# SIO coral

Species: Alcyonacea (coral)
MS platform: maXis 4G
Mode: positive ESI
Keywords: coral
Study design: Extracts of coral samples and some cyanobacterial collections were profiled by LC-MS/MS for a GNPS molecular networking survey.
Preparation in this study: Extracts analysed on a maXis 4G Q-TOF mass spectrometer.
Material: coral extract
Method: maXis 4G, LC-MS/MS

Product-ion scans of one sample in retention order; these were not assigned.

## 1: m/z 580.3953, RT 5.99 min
|Product m/z|norm. int. %|
|-----|-----|
|98.0590|4|
|148.1071|2|
|152.0700|13|
|166.0834|1|
|168.1062|2|
|171.1426|1|
|180.1342|3|
|181.0853|2|
|181.1055|2|
|182.1165|3|
|208.1044|3|
|208.1310|3|
|212.1349|2|
|224.0580|1|
|224.0897|3|
|224.1638|100|
|224.2167|2|
|225.1666|15|
|226.1428|2|
|230.1391|3|
|322.1991|4|
|323.2069|2|
|340.2147|3|
|357.2412|3|
|449.2951|1|
|578.2752|2|
|580.3917|3|

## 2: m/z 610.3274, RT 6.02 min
|Product m/z|norm. int. %|
|-----|-----|
|145.0884|6|
|160.0694|13|
|177.0420|8|
|201.0940|8|
|221.0403|6|
|231.0693|7|
|234.1225|7|
|241.1200|8|
|258.1490|10|
|259.0826|7|
|273.0979|6|
|274.1114|11|
|289.0580|11|
|297.1910|5|
|318.1012|27|
|319.1084|7|
|321.2372|5|
|402.1443|6|
|421.2271|9|
|431.1767|10|
|453.2506|44|
|454.2581|17|
|455.2386|7|
|465.2253|10|
|466.2372|6|
|497.2475|36|
|498.2379|18|
|610.3285|100|

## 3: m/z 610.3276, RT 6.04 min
|Product m/z|norm. int. %|
|-----|-----|
|145.0739|3|
|160.0727|5|
|177.0451|6|
|214.1045|3|
|221.0366|5|
|241.1284|7|
|274.1109|7|
|275.1092|4|
|289.0636|5|
|303.0771|5|
|318.1000|18|
|319.1029|6|
|334.1203|3|
|410.2120|10|
|421.2251|4|
|422.2259|3|
|431.1768|7|
|435.2433|5|
|453.2041|4|
|453.2543|41|
|454.2561|11|
|455.2532|5|
|465.2147|4|
|466.2218|4|
|497.2431|28|
|498.2482|13|
|499.2472|3|
|610.3269|100|

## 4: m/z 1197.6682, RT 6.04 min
|Product m/z|norm. int. %|
|-----|-----|
|465.2125|1|
|497.2417|8|
|498.2428|2|
|603.3729|1|
|610.3275|100|
|611.3295|37|
|612.3292|14|
|613.3326|4|

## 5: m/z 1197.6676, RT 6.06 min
|Product m/z|norm. int. %|
|-----|-----|
|497.2427|4|
|498.2446|1|
|610.3276|100|
|610.5980|1|
|611.3305|32|
|612.3315|12|
|613.3331|2|

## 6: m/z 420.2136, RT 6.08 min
|Product m/z|norm. int. %|
|-----|-----|
|137.1301|7|
|150.0938|7|
|283.2217|9|
|388.1588|7|
|420.2132|100|

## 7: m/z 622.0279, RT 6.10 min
|Product m/z|norm. int. %|
|-----|-----|
|182.0351|14|
|186.0654|28|
|201.0380|13|
|276.1083|15|
|331.2306|12|
|385.0895|9|
|388.1416|10|
|428.2512|14|
|465.2227|16|
|477.2523|9|
|494.2662|34|
|532.2533|11|
|537.2549|25|
|538.2543|31|
|538.3450|12|
|539.2598|14|
|540.0129|12|
|552.2729|13|
|553.2921|18|
|554.2905|12|
|558.0068|13|
|579.2881|29|
|580.2892|14|
|581.3151|61|
|582.3082|20|
|607.2629|9|
|620.3575|14|
|622.0304|100|

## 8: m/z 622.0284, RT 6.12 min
|Product m/z|norm. int. %|
|-----|-----|
|161.0915|22|
|186.0564|46|
|250.1128|28|
|313.1702|24|
|344.1912|22|
|421.2281|32|
|422.2429|21|
|435.2590|21|
|465.2274|34|
|466.2301|38|
|479.2447|27|
|485.2308|22|
|501.2291|25|
|507.2748|27|
|508.2785|33|
|519.1745|22|
|533.2471|24|
|535.2650|29|
|537.2507|32|
|538.2540|100|
|540.0065|24|
|551.2638|39|
|553.2453|34|
|553.2784|28|
|579.2984|24|
|581.3098|73|
|582.3227|25|
|622.0285|53|

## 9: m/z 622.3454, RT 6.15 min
|Product m/z|norm. int. %|
|-----|-----|
|134.0991|6|
|266.1124|7|
|273.1264|6|
|290.1750|10|
|343.2237|5|
|355.1626|19|
|356.1676|10|
|371.1373|6|
|391.2252|10|
|421.2293|8|
|452.2257|5|
|478.2282|6|
|493.2557|13|
|498.2218|8|
|507.2675|9|
|523.2441|7|
|535.2602|8|
|537.2480|9|
|538.2553|34|
|539.2602|7|
|551.2700|11|
|552.2647|7|
|553.2772|13|
|579.2557|9|
|581.3109|22|
|607.2928|5|
|619.9410|6|
|622.3468|100|

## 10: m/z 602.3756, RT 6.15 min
|Product m/z|norm. int. %|
|-----|-----|
|134.0939|14|
|158.0977|5|
|175.0795|7|
|184.0460|9|
|222.1831|4|
|224.1630|14|
|225.1660|5|
|244.1320|100|
|245.1339|20|
|247.0859|7|
|248.1256|9|
|264.1623|6|
|268.1932|4|
|270.1972|8|
|320.1406|5|
|357.2378|43|
|362.1928|25|
|363.1938|11|
|364.2039|4|
|365.1473|5|
|489.2914|5|
|511.3174|8|
|538.2592|7|
|599.2808|6|
|600.2563|6|
|600.3653|6|
|602.3749|41|

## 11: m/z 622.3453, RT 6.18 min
|Product m/z|norm. int. %|
|-----|-----|
|177.0958|8|
|216.1393|11|
|273.1168|8|
|290.1692|8|
|309.6647|7|
|345.2448|6|
|355.1577|14|
|421.2448|7|
|431.1099|6|
|451.2110|7|
|465.2234|12|
|466.2356|14|
|482.2247|8|
|498.2059|8|
|507.2767|15|
|511.2324|9|
|535.2761|7|
|537.2508|6|
|538.2546|35|
|550.2687|6|
|551.2524|15|
|553.2767|11|
|558.0037|7|
|579.2925|8|
|581.3085|19|
|582.3091|7|
|607.4647|7|
|622.3458|100|

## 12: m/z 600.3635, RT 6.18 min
|Product m/z|norm. int. %|
|-----|-----|
|134.0972|13|
|180.1378|7|
|222.1877|8|
|222.2174|7|
|229.1110|4|
|244.0911|5|
|244.1319|100|
|245.1372|18|
|248.1245|8|
|249.1326|8|
|262.1439|13|
|268.1707|5|
|304.1386|6|
|320.1518|7|
|357.2396|21|
|362.1938|28|
|363.1995|5|
|364.0433|6|
|511.3086|8|
|598.3196|6|

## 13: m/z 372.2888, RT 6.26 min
|Product m/z|norm. int. %|
|-----|-----|
|91.0771|12|
|105.0713|10|
|121.0655|19|
|147.0789|39|
|165.0886|28|
|171.0857|11|
|183.0939|9|
|227.1280|100|
|228.1294|20|
|233.0724|12|
|291.2287|10|
|353.2761|12|
|370.2937|13|

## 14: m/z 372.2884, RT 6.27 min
|Product m/z|norm. int. %|
|-----|-----|
|105.0679|15|
|121.0643|37|
|166.0774|11|
|166.1243|10|
|196.1186|13|
|227.1258|100|
|228.1304|18|
|233.0937|15|
|293.1689|24|
|353.2012|13|
|372.2937|16|

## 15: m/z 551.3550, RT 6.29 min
|Product m/z|norm. int. %|
|-----|-----|
|105.0726|8|
|171.0623|4|
|172.0467|6|
|259.1180|8|
|287.1397|12|
|291.9651|6|
|299.1240|5|
|425.2133|8|
|428.7151|7|
|465.2458|5|
|492.7920|7|
|551.3546|100|

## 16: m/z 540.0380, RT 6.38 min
|Product m/z|norm. int. %|
|-----|-----|
|121.0518|5|
|121.0671|5|
|130.0406|12|
|131.0461|5|
|140.0497|6|
|141.0889|5|
|159.0908|5|
|166.0203|16|
|167.0206|5|
|185.1625|5|
|201.9940|100|
|202.9989|9|
|203.9905|97|
|204.9900|10|
|205.9874|18|
|311.1453|5|
|355.9663|13|
|357.9716|7|
|381.9656|29|
|382.9741|5|
|383.9646|75|
|384.9647|14|
|385.9629|34|
|386.9654|6|
|387.9642|6|
|424.3636|5|
|538.0356|7|
|540.0376|12|

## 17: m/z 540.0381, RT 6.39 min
|Product m/z|norm. int. %|
|-----|-----|
|130.0415|13|
|131.0421|4|
|132.0373|5|
|133.0944|5|
|152.9818|5|
|166.0172|16|
|168.0199|10|
|170.0089|6|
|201.9943|100|
|202.9972|12|
|203.9918|95|
|204.9953|12|
|205.9882|35|
|207.0027|5|
|353.9733|10|
|355.9707|13|
|357.9694|8|
|371.2386|4|
|381.9240|5|
|381.9690|48|
|382.9689|11|
|383.9665|96|
|384.9650|23|
|385.9621|62|
|386.9698|8|
|387.9644|7|
|494.6991|5|
|540.0343|15|

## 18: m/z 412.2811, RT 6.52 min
|Product m/z|norm. int. %|
|-----|-----|
|397.2933|5|
|412.2795|100|

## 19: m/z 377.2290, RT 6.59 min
|Product m/z|norm. int. %|
|-----|-----|
|135.0993|7|
|187.0372|8|
|315.1648|5|
|375.2485|15|
|377.2298|100|

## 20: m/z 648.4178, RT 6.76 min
|Product m/z|norm. int. %|
|-----|-----|
|156.1108|8|
|213.1098|8|
|224.1634|16|
|246.1492|9|
|248.1260|32|
|267.1197|29|
|326.2320|8|
|362.1900|36|
|363.2008|10|
|379.1212|8|
|394.2120|10|
|408.2363|27|
|409.2423|10|
|424.0920|29|
|425.0985|11|
|426.0875|20|
|428.2532|8|
|440.2085|7|
|489.2896|18|
|492.1952|9|
|548.3643|9|
|602.3903|15|
|609.1469|18|
|610.1432|8|
|611.1438|11|
|645.1265|17|
|646.1208|11|
|648.4176|100|

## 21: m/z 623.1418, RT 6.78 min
|Product m/z|norm. int. %|
|-----|-----|
|105.9849|7|
|121.1057|6|
|135.1006|7|
|140.0515|18|
|142.0755|6|
|152.0691|6|
|157.0832|5|
|158.0652|6|
|164.0201|6|
|181.1109|6|
|182.0267|22|
|183.0213|5|
|184.0150|4|
|186.0216|7|
|186.0587|34|
|200.0383|14|
|201.0369|6|
|210.1434|6|
|224.1634|100|
|321.2494|5|
|322.1978|5|
|385.0899|5|
|415.9710|9|
|477.9760|8|
|508.2535|4|
|549.1876|4|
|580.3919|6|
|623.1391|32|

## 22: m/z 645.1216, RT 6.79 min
|Product m/z|norm. int. %|
|-----|-----|
|103.0593|20|
|196.1689|28|
|198.1318|21|
|224.1635|85|
|246.1408|30|
|248.1206|48|
|264.1550|31|
|267.1165|49|
|268.1281|24|
|320.1463|24|
|345.2391|38|
|346.2500|21|
|355.2365|22|
|362.1896|100|
|363.1936|30|
|394.2142|28|
|408.2325|35|
|424.0923|89|
|425.0965|47|
|426.0941|44|
|489.2943|32|
|502.3290|39|
|521.1909|22|
|531.2823|24|
|535.3365|31|
|602.3795|21|
|610.1539|38|
|645.1204|28|

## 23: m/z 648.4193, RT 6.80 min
|Product m/z|norm. int. %|
|-----|-----|
|100.1130|7|
|166.1241|8|
|196.1690|7|
|197.0735|8|
|209.1372|6|
|224.1618|21|
|248.1243|48|
|249.1280|9|
|252.1193|16|
|256.1263|6|
|267.1195|31|
|268.1227|6|
|362.1927|64|
|363.1982|15|
|378.2327|6|
|394.2169|16|
|408.2339|32|
|409.2411|11|
|424.0996|7|
|426.0910|8|
|489.2923|17|
|490.2950|6|
|507.2987|8|
|535.3406|7|
|536.3415|6|
|602.3762|23|
|645.1166|8|
|648.4177|100|

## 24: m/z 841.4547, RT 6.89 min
|Product m/z|norm. int. %|
|-----|-----|
|111.0044|4|
|111.0401|4|
|184.0706|4|
|215.0885|5|
|236.1105|4|
|348.2152|4|
|381.2228|6|
|425.2121|22|
|426.2202|4|
|439.2266|14|
|440.2407|4|
|442.2855|3|
|444.1825|3|
|449.1957|5|
|480.2646|5|
|667.3613|8|
|668.3649|4|
|783.3234|5|
|837.4667|3|
|838.8995|3|
|841.4568|100|

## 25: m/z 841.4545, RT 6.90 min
|Product m/z|norm. int. %|
|-----|-----|
|184.0775|2|
|251.1210|1|
|371.2371|2|
|389.1772|2|
|425.2137|13|
|426.2161|4|
|427.2255|2|
|439.2312|11|
|440.2363|2|
|472.2917|3|
|473.3000|1|
|479.2659|2|
|523.2878|1|
|598.3140|1|
|605.3716|1|
|667.3627|6|
|668.3705|4|
|725.4333|2|
|839.5684|2|
|841.4538|100|

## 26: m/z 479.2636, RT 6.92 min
|Product m/z|norm. int. %|
|-----|-----|
|143.0812|2|
|334.1604|2|
|336.8086|2|
|345.2290|2|
|405.1991|1|
|440.1624|2|
|441.1631|2|
|442.1707|4|
|443.2904|2|
|459.2926|3|
|477.3138|2|
|479.2626|100|

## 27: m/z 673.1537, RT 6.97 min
|Product m/z|norm. int. %|
|-----|-----|
|224.0352|21|
|234.1378|9|
|254.0968|8|
|263.1597|7|
|264.1384|8|
|311.1488|9|
|315.1885|7|
|343.2172|8|
|361.2309|18|
|362.2410|13|
|363.0462|23|
|364.0499|10|
|369.2399|9|
|426.1095|10|
|428.0927|9|
|436.0826|9|
|436.1307|100|
|437.1025|9|
|437.1403|25|
|438.1297|36|
|439.1320|12|
|452.1237|7|
|511.4170|8|
|565.1198|12|
|568.1057|7|
|637.1732|18|
|638.1745|22|
|673.1512|58|

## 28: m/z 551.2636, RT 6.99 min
|Product m/z|norm. int. %|
|-----|-----|
|305.2440|4|
|363.2117|4|
|372.2294|4|
|421.2069|8|
|424.2651|5|
|431.2256|6|
|433.2303|9|
|435.2361|6|
|449.1953|10|
|450.2361|11|
|461.2299|22|
|462.2368|13|
|463.2109|24|
|464.2179|6|
|478.2389|5|
|479.2423|5|
|492.2488|5|
|493.2031|4|
|493.2593|10|
|494.2628|8|
|518.2309|7|
|522.2199|7|
|523.2654|18|
|524.2709|5|
|533.2498|10|
|534.2622|4|
|549.2368|6|
|551.2647|100|

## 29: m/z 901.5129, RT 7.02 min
|Product m/z|norm. int. %|
|-----|-----|
|111.0441|2|
|133.0864|3|
|154.1241|3|
|171.0737|3|
|283.1466|5|
|457.2370|39|
|458.2401|17|
|459.2351|4|
|467.2568|23|
|468.2650|6|
|515.2537|2|
|523.3297|4|
|531.2927|2|
|532.3576|3|
|533.3558|2|
|674.9431|3|
|706.4514|3|
|716.3701|3|
|901.5118|100|

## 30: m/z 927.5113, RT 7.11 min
|Product m/z|norm. int. %|
|-----|-----|
|229.1126|2|
|299.1855|2|
|341.1804|3|
|342.1823|2|
|357.1471|2|
|402.2974|15|
|402.3518|2|
|403.2979|6|
|404.3100|3|
|438.2741|100|
|438.4072|2|
|439.2770|19|
|440.2734|34|
|441.2736|7|
|474.2505|48|
|475.2507|20|
|476.1566|3|
|476.2474|32|
|476.3705|4|
|477.2501|12|
|478.2493|5|
|479.2535|7|
|480.2653|3|
|481.2463|2|
|607.3915|2|
|863.3923|2|
|922.0261|2|
|923.0110|6|

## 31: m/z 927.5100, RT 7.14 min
|Product m/z|norm. int. %|
|-----|-----|
|109.0949|4|
|383.2285|2|
|384.2957|3|
|402.2952|14|
|403.2697|2|
|438.2734|100|
|439.2766|19|
|440.2714|30|
|440.3504|3|
|441.2739|4|
|442.2802|5|
|472.2483|2|
|474.2516|60|
|475.2530|23|
|476.2472|27|
|477.2487|12|
|478.2405|4|
|479.2633|5|
|480.2629|2|
|705.1463|3|
|780.4899|3|
|922.6127|2|
|923.0109|3|
|924.0394|3|

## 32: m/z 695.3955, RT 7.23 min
|Product m/z|norm. int. %|
|-----|-----|
|161.1242|9|
|199.0297|8|
|265.1357|8|
|279.1584|13|
|301.1140|7|
|317.1634|5|
|321.2299|7|
|439.1672|12|
|439.2293|38|
|440.2256|7|
|441.2413|5|
|523.3131|7|
|652.3756|7|
|695.3964|100|

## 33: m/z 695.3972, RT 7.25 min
|Product m/z|norm. int. %|
|-----|-----|
|105.0664|2|
|131.0506|2|
|143.0687|3|
|200.1523|2|
|215.1263|2|
|252.1387|2|
|265.1421|12|
|279.0844|3|
|279.1562|12|
|280.1674|2|
|297.1425|2|
|339.1795|2|
|395.2419|2|
|439.2294|38|
|440.2344|7|
|441.2417|3|
|521.3054|9|
|522.3203|2|
|572.3359|2|
|617.3107|3|
|629.4127|2|
|651.4044|2|
|661.6558|2|
|692.5182|2|
|693.3868|2|
|695.3969|100|

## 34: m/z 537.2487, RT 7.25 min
|Product m/z|norm. int. %|
|-----|-----|
|248.1213|5|
|356.1941|5|
|408.2256|4|
|409.2372|8|
|420.1869|4|
|421.1984|6|
|422.2048|6|
|436.2204|5|
|437.2357|13|
|449.1954|8|
|464.2238|5|
|464.2585|5|
|465.1852|4|
|465.2624|10|
|480.2120|8|
|481.2576|14|
|482.2772|5|
|494.2230|9|
|508.2217|10|
|509.2539|37|
|510.2587|11|
|511.2554|5|
|533.9661|6|
|537.2478|100|

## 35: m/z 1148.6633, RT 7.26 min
|Product m/z|norm. int. %|
|-----|-----|
|438.2752|10|
|695.3981|100|
|696.2675|6|
|696.3995|55|
|696.5765|5|
|697.3977|11|
|699.3965|7|

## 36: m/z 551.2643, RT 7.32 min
|Product m/z|norm. int. %|
|-----|-----|
|404.1955|5|
|407.2184|5|
|419.1830|9|
|419.2235|5|
|421.2414|11|
|422.2545|6|
|433.1982|14|
|447.2208|9|
|448.2201|5|
|461.2054|7|
|462.2015|5|
|463.2065|6|
|463.2489|6|
|464.2089|8|
|465.2805|4|
|474.2364|4|
|475.2136|5|
|477.2275|4|
|478.2320|5|
|493.2619|13|
|494.2617|6|
|521.2552|22|
|522.2515|7|
|523.2581|7|
|533.2542|9|
|549.2479|100|
|549.4732|4|
|551.2628|68|

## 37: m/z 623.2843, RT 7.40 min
|Product m/z|norm. int. %|
|-----|-----|
|95.0886|6|
|125.9915|7|
|271.1570|6|
|273.1544|6|
|311.1781|5|
|312.1857|8|
|329.2029|8|
|369.2404|7|
|371.1931|8|
|461.2305|7|
|477.9842|7|
|479.2435|9|
|505.2049|6|
|515.2271|6|
|517.2550|15|
|533.2609|13|
|535.2524|6|
|545.9604|6|
|546.2756|9|
|561.2471|73|
|562.2501|38|
|563.2558|13|
|564.2634|7|
|565.2689|9|
|566.2721|6|
|573.2509|9|
|619.3309|6|
|623.2857|100|

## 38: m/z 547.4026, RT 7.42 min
|Product m/z|norm. int. %|
|-----|-----|
|155.1099|5|
|229.0583|5|
|264.1362|7|
|293.1756|23|
|294.1815|5|
|295.2186|5|
|311.1888|69|
|312.1913|14|
|313.1894|5|
|315.1716|5|
|329.1991|100|
|330.2018|26|
|331.2055|10|
|331.2198|6|
|331.2300|13|
|334.2004|7|
|435.2046|5|
|449.2305|5|
|460.2172|5|
|461.1897|7|
|469.4890|5|
|476.2131|5|
|481.3035|5|
|493.2597|8|
|521.2524|14|
|522.2535|8|
|533.2484|5|
|547.4005|12|

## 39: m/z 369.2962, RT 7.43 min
|Product m/z|norm. int. %|
|-----|-----|
|131.0848|11|
|155.0864|4|
|157.0984|8|
|217.1259|6|
|233.1058|6|
|367.2237|7|
|369.2969|100|

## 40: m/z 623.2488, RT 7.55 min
|Product m/z|norm. int. %|
|-----|-----|
|367.1933|19|
|368.2008|6|
|475.2003|6|
|476.2640|7|
|477.2264|22|
|478.2331|14|
|489.2070|7|
|491.2072|39|
|492.2072|23|
|492.2451|12|
|493.2250|6|
|501.2345|17|
|502.2315|8|
|520.2529|8|
|521.2124|8|
|524.2446|8|
|534.2177|7|
|536.2415|48|
|537.2441|22|
|550.2263|9|
|551.2668|7|
|553.2903|10|
|558.0309|7|
|561.2383|9|
|562.2508|7|
|564.2304|8|
|579.2655|6|
|623.2488|100|

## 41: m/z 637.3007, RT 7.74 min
|Product m/z|norm. int. %|
|-----|-----|
|91.0487|8|
|185.0082|8|
|224.0558|7|
|239.1373|8|
|359.2452|8|
|410.2236|7|
|461.2356|8|
|473.1958|12|
|479.8283|8|
|487.2390|8|
|517.2502|8|
|518.2684|8|
|532.1963|9|
|533.2498|10|
|534.2629|15|
|547.2650|12|
|548.2489|12|
|552.2779|12|
|561.2477|100|
|562.2515|49|
|563.2711|21|
|564.2294|17|
|566.2849|13|
|567.3028|10|
|574.2485|7|
|619.2637|8|
|635.4903|7|
|637.3026|63|

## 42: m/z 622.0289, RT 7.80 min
|Product m/z|norm. int. %|
|-----|-----|
|317.1776|24|
|434.2320|21|
|466.2365|26|
|476.2223|28|
|492.2221|24|
|500.2494|23|
|502.2397|31|
|503.2332|37|
|505.2393|32|
|521.2535|66|
|526.2604|26|
|531.2386|26|
|537.2579|23|
|538.2540|100|
|539.2642|30|
|547.2325|50|
|550.2161|26|
|551.2567|24|
|559.2305|56|
|565.2439|100|
|566.2474|48|
|577.2424|29|
|595.1760|22|
|605.2711|68|
|606.2771|73|
|607.2501|29|
|619.2209|26|
|622.0285|95|

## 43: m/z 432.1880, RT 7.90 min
|Product m/z|norm. int. %|
|-----|-----|
|95.0846|8|
|102.0945|5|
|126.0345|6|
|145.0979|7|
|165.0636|5|
|168.0461|5|
|169.0559|23|
|171.0527|6|
|182.0597|8|
|183.0762|4|
|206.0917|5|
|236.1146|5|
|260.1509|5|
|264.1408|5|
|278.1515|5|
|290.1539|6|
|360.2357|100|
|360.3629|5|
|361.2372|34|
|362.2337|10|
|396.2130|13|
|396.2671|6|
|396.4099|5|
|397.2074|7|
|398.2085|8|
|416.3525|5|
|429.2715|5|
|432.1886|41|

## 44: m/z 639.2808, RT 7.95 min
|Product m/z|norm. int. %|
|-----|-----|
|451.2146|10|
|452.2191|12|
|464.2138|6|
|465.2293|22|
|466.2261|16|
|467.2347|6|
|475.2272|6|
|477.2581|8|
|483.2410|7|
|491.2131|6|
|493.2591|15|
|503.2405|7|
|504.2392|7|
|505.2399|7|
|521.2524|22|
|523.2322|18|
|524.2385|10|
|536.2380|6|
|537.2485|10|
|538.2551|32|
|539.2559|26|
|547.2249|7|
|561.2388|8|
|565.2463|20|
|566.2530|9|
|568.2551|6|
|637.2630|18|
|639.2815|100|

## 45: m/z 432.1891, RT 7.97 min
|Product m/z|norm. int. %|
|-----|-----|
|109.1018|1|
|126.0368|8|
|166.0676|2|
|168.0472|4|
|169.0552|22|
|170.0626|5|
|182.0632|17|
|183.0678|2|
|196.0777|2|
|210.0937|2|
|222.0933|3|
|236.1092|2|
|238.1250|3|
|250.1248|1|
|252.1407|2|
|264.1403|2|
|278.1567|3|
|292.1703|1|
|302.1928|3|
|338.1697|2|
|360.2347|28|
|361.2380|6|
|362.2348|2|
|396.2117|96|
|397.2151|19|
|398.2087|28|
|399.2115|4|
|432.1884|100|

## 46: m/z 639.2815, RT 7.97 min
|Product m/z|norm. int. %|
|-----|-----|
|421.2340|3|
|451.2121|11|
|452.2173|6|
|465.2275|9|
|466.2338|8|
|467.2363|3|
|477.2612|3|
|492.2139|5|
|493.2574|11|
|494.2629|4|
|495.2713|2|
|503.2427|7|
|504.2484|4|
|509.2158|2|
|521.2534|8|
|522.2567|5|
|523.2355|4|
|524.2379|2|
|537.2496|6|
|538.2567|23|
|539.2575|8|
|547.2317|4|
|548.2366|2|
|565.2426|13|
|566.2460|6|
|567.2560|2|
|595.2910|3|
|639.2803|100|

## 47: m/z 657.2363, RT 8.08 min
|Product m/z|norm. int. %|
|-----|-----|
|119.0877|8|
|133.0608|6|
|186.0650|9|
|223.1092|5|
|332.2953|9|
|339.2495|6|
|339.2872|100|
|340.2902|19|
|345.2667|7|
|463.3036|14|
|464.3005|14|
|467.2132|8|
|476.2549|5|
|515.1830|13|
|543.2636|10|
|558.2948|7|
|639.4130|5|
|640.4017|6|
|654.3370|9|
|655.2352|8|
|655.3389|11|
|655.3768|12|
|655.4156|10|
|657.2397|14|

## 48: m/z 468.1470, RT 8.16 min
|Product m/z|norm. int. %|
|-----|-----|
|126.0368|8|
|168.0466|5|
|169.0543|18|
|170.0626|4|
|171.0507|2|
|182.0630|16|
|183.0674|4|
|196.0774|4|
|210.0918|3|
|222.0913|4|
|236.1090|3|
|238.1247|3|
|264.1399|2|
|278.1581|2|
|336.1521|3|
|338.1531|4|
|358.2159|4|
|394.1951|74|
|395.1991|21|
|396.1934|36|
|397.1966|7|
|430.1725|62|
|431.1743|14|
|432.1701|43|
|433.1705|11|
|434.1659|8|
|466.1488|60|
|468.1469|100|

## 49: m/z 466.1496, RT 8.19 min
|Product m/z|norm. int. %|
|-----|-----|
|126.0364|6|
|146.0620|3|
|168.0463|6|
|169.0553|22|
|170.0608|7|
|182.0636|17|
|208.0776|3|
|209.0861|4|
|210.0979|5|
|211.0998|4|
|222.0978|4|
|250.1252|3|
|336.0971|3|
|336.1530|6|
|338.1549|4|
|358.2173|4|
|394.1957|100|
|395.2012|27|
|396.1918|28|
|397.1988|8|
|430.1730|67|
|430.2376|4|
|431.1757|13|
|432.0833|3|
|432.1687|31|
|433.1716|4|
|464.3157|5|
|466.1476|77|

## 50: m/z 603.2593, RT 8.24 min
|Product m/z|norm. int. %|
|-----|-----|
|140.0500|7|
|143.0874|5|
|237.1335|6|
|457.2007|6|
|471.2133|12|
|472.2307|6|
|473.2333|7|
|474.1956|6|
|474.2379|6|
|485.2334|28|
|486.2368|10|
|487.2458|13|
|488.2160|9|
|501.2360|11|
|504.2517|5|
|513.2296|16|
|514.2213|6|
|529.2222|27|
|530.1522|4|
|530.2285|39|
|531.1384|4|
|531.2357|50|
|532.1803|4|
|532.2420|17|
|533.2500|23|
|534.2601|11|
|601.4028|10|
|603.2603|100|

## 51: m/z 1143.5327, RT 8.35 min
|Product m/z|norm. int. %|
|-----|-----|
|188.0787|6|
|533.2460|7|
|534.2174|5|
|535.2687|100|
|536.1885|5|
|536.2732|33|
|537.2759|11|
|579.2283|4|
|605.2716|5|
|607.2869|36|
|608.2990|4|
|609.2189|6|
|609.2681|58|
|609.4205|5|
|610.2703|21|
|611.2860|10|
|611.3591|6|
|787.4340|5|
